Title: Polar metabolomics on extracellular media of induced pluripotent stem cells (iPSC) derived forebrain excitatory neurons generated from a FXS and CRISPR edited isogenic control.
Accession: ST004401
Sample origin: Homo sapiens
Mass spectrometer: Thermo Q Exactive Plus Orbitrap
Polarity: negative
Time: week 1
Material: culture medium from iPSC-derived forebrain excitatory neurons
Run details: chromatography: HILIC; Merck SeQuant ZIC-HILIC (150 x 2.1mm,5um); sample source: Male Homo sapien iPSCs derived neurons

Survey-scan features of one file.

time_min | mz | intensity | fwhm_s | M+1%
7.65 | 322.000 | 3.2e4 | 14 | -
7.65 | 238.072 | 8.7e4 | 14 | -
7.65 | 309.980 | 3.4e4 | 14 | -
7.67 | 377.086 | 2.4e5 | 25 | -
7.67 | 346.891 | 1.7e5 | 12 | 13
7.67 | 268.801 | 1.2e5 | 13 | -
7.67 | 234.921 | 1.0e5 | 14 | -
7.67 | 370.869 | 1.0e5 | 10 | 28
7.67 | 136.862 | 8.9e4 | 29 | -
7.67 | 204.825 | 8.6e4 | 9 | -
7.67 | 252.942 | 8.1e4 | 13 | -
7.67 | 262.784 | 7.7e4 | 10 | -
7.67 | 214.048 | 7.4e4 | 13 | -
7.67 | 145.061 | 7.0e4 | 10 | -
7.67 | 174.860 | 6.5e4 | 19 | -
7.67 | 264.781 | 6.2e4 | 9 | -
7.67 | 288.877 | 6.1e4 | 10 | -
7.67 | 169.830 | 5.5e4 | 13 | -
7.67 | 260.787 | 5.4e4 | 9 | -
7.67 | 307.984 | 5.1e4 | 12 | -
7.67 | 267.035 | 4.0e4 | 10 | -
7.67 | 365.889 | 3.2e4 | 13 | -
7.67 | 286.880 | 8.6e4 | 10 | -
7.69 | 148.863 | 2.1e5 | 10 | -
7.69 | 158.081 | 1.8e5 | 32 | -
7.69 | 233.924 | 1.4e5 | 14 | -
7.69 | 292.892 | 1.3e5 | 10 | -
7.69 | 152.883 | 1.2e5 | 17 | -
7.69 | 154.946 | 1.1e5 | 17 | -
7.69 | 270.798 | 8.7e4 | 14 | -
7.69 | 177.859 | 8.1e4 | 17 | -
7.69 | 197.957 | 7.9e4 | 14 | -
7.69 | 218.103 | 7.8e4 | 22 | -
7.69 | 266.804 | 7.4e4 | 14 | -
7.69 | 217.058 | 7.3e4 | 10 | -
7.69 | 210.842 | 6.2e4 | 12 | -
7.69 | 174.828 | 5.8e4 | 9 | -
7.69 | 197.083 | 5.5e4 | 14 | -
7.69 | 192.051 | 4.9e4 | 9 | -
7.69 | 266.778 | 3.5e4 | 6 | -
7.69 | 311.902 | 3.4e4 | 13 | -
7.69 | 326.760 | 3.4e4 | 7 | -
7.69 | 442.867 | 3.2e4 | 10 | -
7.70 | 364.889 | 1.6e5 | 13 | -
7.70 | 366.886 | 7.4e4 | 13 | -
7.70 | 290.906 | 4.1e4 | 14 | -
7.70 | 378.089 | 4.0e4 | 23 | -
7.72 | 170.832 | 2.5e5 | 30 | -
7.72 | 146.035 | 2.1e5 | 16 | -
7.72 | 338.050 | 1.3e5 | 7 | 19
7.72 | 363.023 | 1.2e5 | 12 | -
7.72 | 150.886 | 1.2e5 | 17 | -
7.72 | 196.063 | 1.2e5 | 13 | -
7.72 | 200.057 | 1.0e5 | 9 | -
7.72 | 180.859 | 1.0e5 | 20 | -
7.72 | 242.104 | 9.7e4 | 12 | -
7.72 | 155.035 | 9.7e4 | 14 | -
7.72 | 148.062 | 8.8e4 | 10 | -
7.72 | 316.081 | 7.9e4 | 8 | -
7.72 | 151.061 | 7.7e4 | 13 | -
7.72 | 107.037 | 7.2e4 | 12 | -
7.72 | 135.019 | 6.8e4 | 20 | -
7.72 | 132.039 | 6.7e4 | 20 | -
7.72 | 115.029 | 6.0e4 | 9 | -
7.72 | 88.003 | 6.0e4 | 17 | -
7.72 | 135.894 | 5.9e4 | 29 | -
7.72 | 187.073 | 5.6e4 | 9 | -
7.72 | 269.116 | 5.4e4 | 12 | -
7.72 | 374.027 | 5.3e4 | 6 | -
7.72 | 190.062 | 5.2e4 | 9 | -
7.72 | 245.043 | 5.1e4 | 18 | -
7.72 | 376.024 | 5.1e4 | 5 | -
7.72 | 170.046 | 5.1e4 | 12 | -
7.72 | 172.070 | 5.1e4 | 12 | -
7.72 | 149.054 | 5.0e4 | 6 | -
7.72 | 149.035 | 4.7e4 | 14 | -
7.72 | 318.078 | 4.7e4 | 4 | -
7.72 | 227.069 | 4.6e4 | 9 | -
7.72 | 178.073 | 4.4e4 | 6 | -
7.72 | 270.899 | 4.3e4 | 14 | -
7.72 | 192.077 | 4.1e4 | 6 | -
7.72 | 146.863 | 3.9e4 | 9 | -
7.72 | 239.068 | 3.8e4 | 4 | -
7.72 | 270.111 | 3.4e4 | 9 | -
7.72 | 259.095 | 3.4e4 | 13 | -
7.72 | 256.084 | 3.2e4 | 7 | -
7.72 | 256.095 | 3.2e4 | 7 | -
7.72 | 284.049 | 2.2e5 | 14 | -
7.72 | 289.909 | 4.8e4 | 15 | -
7.72 | 362.027 | 4.5e4 | 13 | -
7.72 | 384.078 | 3.5e4 | 9 | -
7.74 | 236.114 | 2.9e5 | 10 | 10
7.74 | 211.973 | 1.3e5 | 7 | -
7.74 | 218.067 | 1.3e5 | 12 | -
7.74 | 213.971 | 1.2e5 | 7 | -
7.74 | 117.020 | 1.1e5 | 6 | -
7.74 | 144.066 | 1.1e5 | 65 | -
7.74 | 206.072 | 1.1e5 | 12 | -
7.74 | 137.046 | 8.6e4 | 7 | -
7.74 | 102.018 | 8.4e4 | 36 | -
7.74 | 135.066 | 8.2e4 | 9 | -
7.74 | 98.060 | 6.9e4 | 10 | -
7.74 | 104.024 | 6.5e4 | 12 | -
7.74 | 164.082 | 6.4e4 | 16 | -
7.74 | 176.858 | 5.9e4 | 19 | -
7.74 | 112.998 | 5.8e4 | 9 | -
7.74 | 130.929 | 5.6e4 | 63 | -
7.74 | 219.088 | 4.8e4 | 13 | -
7.74 | 189.041 | 3.6e4 | 6 | -
7.74 | 321.004 | 3.5e4 | 6 | -
7.75 | 345.080 | 6.3e4 | 13 | 13
7.77 | 116.034 | 1.8e5 | 16 | -
7.77 | 154.868 | 1.8e5 | 22 | -
7.77 | 136.891 | 1.6e5 | 30 | -
7.77 | 129.018 | 1.6e5 | 16 | -
7.77 | 172.829 | 1.4e5 | 29 | -
7.77 | 192.066 | 9.2e4 | 27 | -
7.77 | 262.996 | 8.2e4 | 6 | -
7.77 | 260.998 | 8.1e4 | 6 | -
7.77 | 167.057 | 5.9e4 | 36 | -
7.77 | 319.007 | 4.6e4 | 12 | -
7.77 | 84.044 | 3.5e4 | 7 | -
7.77 | 286.070 | 3.2e4 | 10 | -
7.79 | 338.063 | 2.2e5 | 9 | 10
7.79 | 134.864 | 1.7e5 | 27 | -
7.79 | 168.835 | 1.6e5 | 30 | -
7.79 | 172.035 | 9.6e4 | 14 | -
7.79 | 175.996 | 5.4e4 | 9 | -
7.79 | 245.924 | 3.5e4 | 7 | -
7.79 | 227.951 | 5.5e4 | 8 | -
7.81 | 117.018 | 1.2e5 | 22 | -
7.81 | 371.137 | 7.8e4 | 7 | 14
7.81 | 163.039 | 7.5e4 | 27 | -
7.81 | 396.021 | 5.9e4 | 8 | 11
7.84 | 369.121 | 2.5e5 | 10 | 18
7.84 | 368.125 | 6.0e4 | 10 | -
7.84 | 151.039 | 5.2e4 | 24 | -
7.84 | 201.801 | 3.9e4 | 6 | -
7.84 | 295.056 | 8.0e4 | 9 | 13
7.86 | 248.919 | 1.4e5 | 11 | -
7.86 | 162.055 | 4.7e4 | 13 | -
7.86 | 295.007 | 3.8e4 | 9 | -
7.87 | 293.010 | 8.6e4 | 9 | -
7.89 | 246.922 | 1.9e5 | 12 | -
7.89 | 178.006 | 1.9e5 | 12 | -
7.89 | 308.116 | 6.4e4 | 12 | -
7.89 | 311.033 | 5.8e4 | 7 | -
7.89 | 210.945 | 5.5e4 | 9 | -
7.89 | 119.946 | 4.5e4 | 9 | -
7.89 | 251.918 | 4.4e4 | 7 | -
7.89 | 79.029 | 4.0e4 | 6 | -
7.89 | 452.073 | 3.3e4 | 9 | -
7.89 | 317.050 | 7.6e4 | 7 | -
7.89 | 253.915 | 4.9e4 | 10 | -
7.89 | 329.006 | 4.7e4 | 10 | -
7.89 | 436.096 | 3.5e4 | 9 | -
7.91 | 117.020 | 9.2e4 | 6 | -
7.91 | 193.065 | 8.4e4 | 12 | -
7.91 | 135.029 | 6.6e4 | 6 | -
7.91 | 147.055 | 6.0e4 | 6 | -
7.91 | 144.044 | 4.9e4 | 6 | -
7.91 | 76.003 | 4.8e4 | 6 | -
7.91 | 168.041 | 4.2e4 | 6 | -
7.91 | 227.068 | 4.2e4 | 4 | -
7.91 | 268.095 | 4.0e4 | 10 | -
7.91 | 135.050 | 3.8e4 | 9 | -
7.91 | 255.912 | 3.4e4 | 7 | -
7.91 | 263.105 | 3.2e4 | 14 | -
7.91 | 421.144 | 7.0e4 | 9 | 15
7.93 | 118.045 | 2.5e5 | 6 | -
7.93 | 118.035 | 8.3e4 | 11 | -
7.93 | 158.030 | 6.2e4 | 20 | -
7.93 | 331.002 | 4.4e4 | 10 | -
7.93 | 185.154 | 4.4e4 | 10 | -
7.93 | 103.039 | 3.9e4 | 14 | -
7.93 | 180.033 | 3.7e4 | 6 | -
7.93 | 458.091 | 3.2e4 | 7 | -
7.94 | 330.004 | 7.2e4 | 9 | -
7.96 | 400.131 | 1.8e5 | 9 | -
7.96 | 158.043 | 1.3e5 | 17 | -
7.96 | 245.095 | 9.1e4 | 9 | -
7.96 | 174.008 | 7.2e4 | 17 | -
7.96 | 267.066 | 5.8e4 | 19 | -
7.96 | 265.148 | 4.5e4 | 29 | -
7.96 | 261.067 | 4.1e4 | 10 | -
7.96 | 293.029 | 1.4e5 | 10 | -
7.96 | 412.087 | 1.3e5 | 10 | -
7.96 | 553.129 | 5.5e4 | 10 | 27
7.96 | 295.024 | 5.4e4 | 10 | -
7.98 | 378.137 | 1.5e5 | 10 | 29
7.98 | 305.104 | 1.4e5 | 11 | -
7.98 | 394.115 | 1.2e5 | 10 | 21
7.98 | 519.178 | 7.1e4 | 10 | 36
7.98 | 535.156 | 6.7e4 | 10 | 17
7.98 | 139.006 | 6.6e4 | 17 | -
7.98 | 416.096 | 5.3e4 | 13 | -
7.98 | 78.966 | 4.3e4 | 14 | -
7.98 | 541.174 | 4.1e4 | 9 | -
7.98 | 95.060 | 3.8e4 | 6 | -
7.99 | 295.097 | 1.2e5 | 7 | -
